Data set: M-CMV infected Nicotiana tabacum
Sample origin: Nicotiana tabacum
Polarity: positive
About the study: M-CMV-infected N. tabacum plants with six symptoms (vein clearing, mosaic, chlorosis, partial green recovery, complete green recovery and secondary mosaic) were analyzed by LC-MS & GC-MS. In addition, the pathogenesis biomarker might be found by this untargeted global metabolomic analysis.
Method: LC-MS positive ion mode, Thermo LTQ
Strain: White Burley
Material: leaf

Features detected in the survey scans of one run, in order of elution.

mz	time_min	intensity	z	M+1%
552.6	3.97	1.7e4	-	-
483.2	3.97	1.5e4	-	-
840.4	3.98	3.0e4	1	42
143.1	3.98	2.0e4	-	-
388.2	3.98	1.3e4	-	-
218.1	3.99	4.7e4	-	-
295.7	3.99	4.6e4	-	-
326.3	3.99	4.2e4	1	32
213.1	3.99	3.2e4	-	-
404.3	3.99	1.8e4	-	-
777.4	3.99	1.8e4	-	-
490.0	3.99	1.6e4	-	-
607.2	3.99	1.6e4	-	-
82.4	3.99	1.5e4	-	-
796.7	3.99	1.4e4	-	-
403.4	3.99	1.4e4	-	-
300.1	4.00	6.2e4	-	-
323.4	4.00	3.7e4	-	-
317.5	4.00	3.0e4	-	-
474.0	4.00	3.0e4	-	-
401.2	4.00	2.6e4	-	-
441.3	4.00	2.3e4	-	-
522.4	4.00	2.2e4	-	-
402.3	4.00	1.5e4	-	-
390.3	4.00	1.5e4	-	-
495.8	4.00	1.4e4	-	-
500.0	4.00	1.3e4	-	-
242.1	4.00	3.2e4	-	-
262.2	4.00	2.4e4	-	-
601.7	4.00	2.4e4	-	-
528.2	4.00	2.2e4	-	-
479.3	4.00	2.0e4	-	-
527.3	4.00	1.9e4	-	-
473.4	4.01	2.9e4	-	-
619.9	4.01	2.5e4	1	48
290.0	4.01	1.8e4	-	-
456.7	4.01	1.7e4	-	-
175.0	4.01	1.7e4	-	-
504.4	4.01	1.5e4	-	-
409.3	4.01	1.4e4	-	-
